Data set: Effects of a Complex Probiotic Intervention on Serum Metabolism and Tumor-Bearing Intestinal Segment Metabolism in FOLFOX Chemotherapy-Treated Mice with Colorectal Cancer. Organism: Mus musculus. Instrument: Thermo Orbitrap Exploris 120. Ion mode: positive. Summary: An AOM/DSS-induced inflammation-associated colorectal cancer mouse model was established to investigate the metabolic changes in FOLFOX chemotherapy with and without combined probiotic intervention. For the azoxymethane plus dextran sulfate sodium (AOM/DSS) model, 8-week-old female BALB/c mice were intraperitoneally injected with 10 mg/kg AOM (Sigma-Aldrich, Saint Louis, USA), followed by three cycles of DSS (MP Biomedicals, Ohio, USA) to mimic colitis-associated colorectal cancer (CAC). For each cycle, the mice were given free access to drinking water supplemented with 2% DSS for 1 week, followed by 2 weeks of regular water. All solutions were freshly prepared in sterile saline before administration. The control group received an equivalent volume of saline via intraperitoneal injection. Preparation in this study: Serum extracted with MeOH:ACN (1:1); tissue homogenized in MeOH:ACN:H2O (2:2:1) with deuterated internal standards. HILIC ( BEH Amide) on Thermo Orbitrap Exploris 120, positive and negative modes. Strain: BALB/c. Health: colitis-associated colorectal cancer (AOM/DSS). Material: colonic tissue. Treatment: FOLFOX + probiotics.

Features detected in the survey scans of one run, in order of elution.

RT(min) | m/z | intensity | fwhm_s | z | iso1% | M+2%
2.46 | 391.093 | 5.5e5 | 3 | - | - | -
2.46 | 175.002 | 5.1e5 | 7 | - | - | -
2.46 | 111.016 | 4.4e5 | 9 | - | - | -
2.46 | 118.065 | 4.4e5 | 3 | - | - | -
2.46 | 301.150 | 3.8e5 | 4 | - | - | -
2.46 | 286.035 | 3.6e5 | 3 | - | - | -
2.46 | 159.028 | 3.0e5 | 15 | - | - | -
2.46 | 185.071 | 2.7e5 | 3 | - | - | -
2.46 | 399.260 | 2.5e5 | 5 | - | - | -
2.46 | 156.077 | 2.4e5 | 10 | - | - | -
2.48 | 410.190 | 8.8e5 | 3 | 1 | 25 | -
2.48 | 131.049 | 8.3e5 | 3 | - | - | -
2.48 | 282.027 | 4.1e5 | 3 | - | - | -
2.48 | 332.181 | 3.7e5 | 3 | - | - | -
2.48 | 328.063 | 3.4e5 | 3 | - | - | -
2.48 | 342.152 | 3.0e5 | 3 | - | - | -
2.48 | 410.410 | 2.7e5 | 3 | - | - | -
2.48 | 159.113 | 2.3e5 | 10 | - | - | -
2.49 | 205.061 | 1.8e6 | 12 | 1 | 10 | -
2.49 | 567.191 | 1.6e6 | 3 | 1 | 26 | -
2.49 | 555.293 | 1.6e6 | 3 | - | - | -
2.49 | 589.172 | 1.4e6 | 3 | 1 | 25 | -
2.49 | 573.303 | 9.9e5 | 3 | - | - | -
2.49 | 605.146 | 9.9e5 | 3 | - | - | -
2.49 | 85.076 | 9.7e5 | 11 | - | - | -
2.49 | 738.382 | 7.6e5 | 3 | - | - | -
2.49 | 153.054 | 5.5e5 | 3 | - | - | -
2.49 | 128.095 | 4.8e5 | 8 | - | - | -
2.49 | 103.123 | 4.3e5 | 7 | - | - | -
2.49 | 116.070 | 4.0e5 | 15 | - | - | -
2.49 | 204.159 | 3.7e5 | 3 | - | - | -
2.49 | 258.054 | 3.4e5 | 7 | - | - | -
2.49 | 225.123 | 3.0e5 | 8 | - | - | -
2.49 | 383.085 | 2.8e5 | 4 | - | - | -
2.49 | 382.067 | 2.4e5 | 3 | - | - | -
2.49 | 256.129 | 2.2e5 | 4 | - | - | -
2.50 | 274.212 | 9.8e5 | 5 | - | - | -
2.50 | 485.268 | 9.6e5 | 3 | - | - | -
2.50 | 112.062 | 6.0e5 | 8 | - | - | -
2.50 | 215.139 | 5.8e5 | 3 | - | - | -
2.50 | 314.207 | 5.6e5 | 4 | - | - | -
2.50 | 158.117 | 4.5e5 | 3 | - | - | -
2.50 | 337.139 | 4.4e5 | 3 | - | - | -
2.50 | 358.036 | 3.6e5 | 4 | - | - | -
2.50 | 244.001 | 3.5e5 | 7 | - | - | -
2.50 | 408.395 | 3.2e5 | 3 | - | - | -
2.50 | 114.091 | 3.1e5 | 11 | - | - | -
2.50 | 482.066 | 2.3e5 | 3 | - | - | -
2.51 | 335.128 | 9.9e5 | 3 | - | - | -
2.51 | 332.101 | 7.0e5 | 3 | - | - | -
2.51 | 316.127 | 6.3e5 | 3 | - | - | -
2.51 | 360.177 | 4.8e5 | 3 | - | - | -
2.51 | 359.229 | 4.1e5 | 5 | - | - | -
2.51 | 379.171 | 4.1e5 | 4 | - | - | -
2.51 | 228.027 | 3.8e5 | 8 | - | - | -
2.51 | 426.029 | 3.0e5 | 5 | - | - | -
2.51 | 230.922 | 2.3e5 | 4 | - | - | -
2.52 | 294.145 | 2.3e6 | 3 | 1 | 16 | -
2.52 | 146.060 | 2.2e6 | 3 | - | - | -
2.52 | 223.108 | 2.0e6 | 3 | 1 | 16 | -
2.52 | 173.081 | 1.7e6 | 3 | - | - | -
2.52 | 255.119 | 1.5e6 | 5 | 1 | 15 | 14
2.52 | 198.974 | 1.5e6 | 4 | - | - | -
2.52 | 342.170 | 1.4e6 | 3 | - | - | -
2.52 | 85.028 | 1.3e6 | 3 | - | - | -
2.52 | 264.126 | 1.0e6 | 3 | - | - | -
2.52 | 345.187 | 9.8e5 | 3 | - | - | -
2.52 | 85.030 | 8.4e5 | 3 | - | - | -
2.52 | 170.060 | 7.9e5 | 3 | - | - | -
2.52 | 349.101 | 7.4e5 | 3 | - | - | -
2.52 | 214.948 | 7.2e5 | 5 | - | - | -
2.52 | 326.193 | 7.2e5 | 4 | - | - | -
2.52 | 173.128 | 7.0e5 | 3 | - | - | -
2.52 | 162.055 | 6.8e5 | 8 | - | - | -
2.52 | 446.203 | 6.6e5 | 3 | - | - | -
2.52 | 159.092 | 6.5e5 | 3 | - | - | -
2.52 | 252.102 | 6.0e5 | 4 | - | - | -
2.52 | 416.261 | 5.6e5 | 3 | - | - | -
2.52 | 304.044 | 5.3e5 | 7 | - | - | -
2.52 | 248.043 | 5.1e5 | 4 | - | - | -
2.52 | 230.070 | 4.8e5 | 5 | - | - | -
2.52 | 271.097 | 4.7e5 | 4 | - | - | -
2.52 | 420.090 | 4.4e5 | 9 | - | - | -
2.52 | 275.010 | 4.4e5 | 4 | - | - | -
2.52 | 176.066 | 4.3e5 | 5 | - | - | -
2.52 | 365.078 | 4.2e5 | 3 | - | - | -
2.52 | 71.049 | 3.6e5 | 3 | - | - | -
2.52 | 384.395 | 3.4e5 | 3 | - | - | -
2.52 | 419.280 | 3.3e5 | 3 | - | - | -
2.52 | 329.211 | 3.2e5 | 3 | - | - | -
2.52 | 398.204 | 3.1e5 | 5 | - | - | -
2.52 | 134.114 | 3.1e5 | 3 | - | - | -
2.52 | 352.977 | 3.0e5 | 3 | - | - | -
2.52 | 319.116 | 2.8e5 | 3 | - | - | -
2.52 | 361.165 | 2.8e5 | 3 | - | - | -
2.52 | 348.206 | 2.7e5 | 3 | - | - | -
2.52 | 376.154 | 2.7e5 | 3 | - | - | -
2.52 | 286.089 | 2.6e5 | 7 | - | - | -
2.52 | 313.036 | 2.5e5 | 6 | - | - | -
2.52 | 266.088 | 2.4e5 | 11 | - | - | -
2.52 | 451.247 | 2.2e5 | 3 | - | - | -
2.52 | 144.081 | 2.2e5 | 5 | - | - | -
2.53 | 290.196 | 2.8e6 | 3 | - | - | -
2.53 | 191.081 | 1.8e6 | 8 | - | - | -
2.53 | 430.266 | 1.6e6 | 3 | - | - | -
2.53 | 174.055 | 1.6e6 | 3 | - | - | -
2.53 | 254.136 | 1.2e6 | 3 | - | - | -
2.53 | 320.127 | 1.0e6 | 3 | - | - | -
2.53 | 633.357 | 8.1e5 | 3 | 1 | 36 | -
2.53 | 221.095 | 7.4e5 | 3 | - | - | -
2.53 | 270.110 | 5.7e5 | 3 | - | - | -
2.53 | 231.091 | 5.0e5 | 5 | - | - | -
2.53 | 160.097 | 4.7e5 | 4 | - | - | -
2.53 | 418.086 | 4.5e5 | 2 | - | - | -
2.53 | 452.247 | 4.5e5 | 3 | - | - | -
2.53 | 94.065 | 4.5e5 | 3 | - | - | -
2.53 | 100.076 | 4.3e5 | 6 | - | - | -
2.53 | 236.124 | 4.1e5 | 5 | - | - | -
2.53 | 293.079 | 3.5e5 | 13 | - | - | -
2.53 | 308.127 | 3.1e5 | 3 | - | - | -
2.53 | 225.207 | 2.9e5 | 33 | - | - | -
2.53 | 376.269 | 2.8e5 | 3 | - | - | -
2.53 | 758.569 | 2.8e5 | 7 | - | - | -
2.53 | 241.093 | 2.7e5 | 7 | - | - | -
2.53 | 258.137 | 2.6e5 | 4 | - | - | -
2.53 | 291.083 | 2.6e5 | 5 | - | - | -
2.53 | 163.086 | 2.5e5 | 3 | - | - | -
2.53 | 253.056 | 2.3e5 | 3 | - | - | -
2.53 | 404.116 | 2.3e5 | 5 | - | - | -
2.53 | 198.160 | 2.2e5 | 7 | - | - | -
2.54 | 202.107 | 2.3e6 | 3 | - | - | -
2.54 | 142.134 | 1.2e6 | 4 | - | - | -
2.54 | 214.092 | 9.7e5 | 5 | - | - | -
2.54 | 184.097 | 9.4e5 | 3 | - | - | -
2.54 | 199.001 | 8.7e5 | 19 | - | - | -
2.54 | 373.182 | 6.7e5 | 3 | - | - | -
2.54 | 403.144 | 5.9e5 | 3 | - | - | -
2.54 | 125.107 | 4.5e5 | 11 | - | - | -
2.54 | 203.150 | 3.3e5 | 4 | - | - | -
2.54 | 412.068 | 2.8e5 | 3 | - | - | -
2.54 | 318.085 | 2.7e5 | 3 | - | - | -
2.54 | 100.095 | 2.4e5 | 11 | - | - | -
2.55 | 299.091 | 4.3e5 | 3 | - | - | -
2.55 | 283.114 | 3.2e5 | 3 | - | - | -
2.55 | 264.082 | 2.9e5 | 3 | - | - | -
2.56 | 349.233 | 2.9e6 | 3 | - | - | -
2.56 | 280.129 | 1.7e6 | 4 | 1 | 12 | -
2.56 | 247.176 | 1.6e6 | 3 | - | - | -
2.56 | 613.282 | 9.5e5 | 3 | 1 | 27 | -
2.56 | 302.111 | 5.3e5 | 4 | - | - | -
2.56 | 149.124 | 4.6e5 | 3 | - | - | -
2.56 | 144.102 | 2.7e5 | 3 | - | - | -
2.57 | 200.077 | 1.9e6 | 3 | - | - | -
2.57 | 216.054 | 1.8e6 | 3 | - | - | -
2.57 | 266.204 | 1.6e6 | 3 | - | - | -
2.57 | 352.244 | 5.2e5 | 3 | - | - | -
2.57 | 130.086 | 4.8e5 | 3 | - | - | -
2.57 | 126.022 | 2.7e5 | 20 | - | - | -
2.60 | 222.183 | 7.8e5 | 3 | - | - | -
2.60 | 365.207 | 3.0e5 | 3 | - | - | -
2.63 | 243.183 | 1.5e6 | 5 | 1 | 9 | -
2.63 | 394.114 | 1.4e6 | 4 | 1 | 14 | -
2.63 | 378.137 | 8.2e5 | 4 | 1 | 26 | -
2.63 | 411.050 | 7.6e5 | 3 | - | - | -
2.63 | 240.109 | 6.9e5 | 3 | - | - | -
2.63 | 468.205 | 6.2e5 | 3 | - | - | -
2.63 | 342.170 | 5.5e5 | 3 | - | - | -
2.63 | 427.023 | 5.0e5 | 4 | - | - | -
2.63 | 205.045 | 4.9e5 | 6 | - | - | -
2.63 | 490.187 | 4.4e5 | 3 | - | - | -
2.63 | 221.018 | 4.4e5 | 9 | - | - | -
2.63 | 296.218 | 3.2e5 | 4 | - | - | -
2.63 | 327.120 | 2.9e5 | 3 | - | - | -
2.63 | 277.101 | 2.6e5 | 11 | - | - | -
2.63 | 397.271 | 2.4e5 | 5 | - | - | -
2.63 | 248.043 | 2.2e5 | 3 | - | - | -
2.64 | 104.115 | 1.3e6 | 3 | - | - | -
2.64 | 104.095 | 1.3e6 | 3 | - | - | -
2.64 | 236.074 | 5.9e5 | 6 | - | - | -
2.64 | 326.192 | 4.7e5 | 3 | - | - | -
2.64 | 132.108 | 3.6e5 | 3 | - | - | -
2.64 | 307.122 | 3.1e5 | 7 | - | - | -
2.64 | 252.048 | 2.2e5 | 5 | - | - | -
2.65 | 555.310 | 7.4e5 | 3 | - | - | -
2.65 | 159.149 | 3.4e5 | 3 | - | - | -
2.65 | 104.129 | 2.7e5 | 5 | - | - | -
2.66 | 294.145 | 2.4e5 | 3 | - | - | -
2.67 | 148.114 | 1.2e6 | 7 | - | - | -
2.67 | 147.117 | 2.5e5 | 13 | - | - | -
2.69 | 122.081 | 3.0e6 | 9 | - | - | -
2.69 | 158.067 | 7.4e5 | 5 | - | - | -
2.69 | 247.111 | 7.2e5 | 3 | - | - | -
2.69 | 168.025 | 6.4e5 | 8 | - | - | -
2.69 | 260.197 | 6.3e5 | 4 | - | - | -
2.69 | 179.005 | 2.9e5 | 3 | - | - | -
2.70 | 117.048 | 4.6e5 | 8 | - | - | -
2.70 | 237.087 | 4.2e5 | 3 | - | - | -
2.70 | 180.049 | 4.1e5 | 6 | - | - | -
2.70 | 182.075 | 3.2e5 | 7 | - | - | -
2.70 | 399.271 | 2.1e5 | 3 | - | - | -
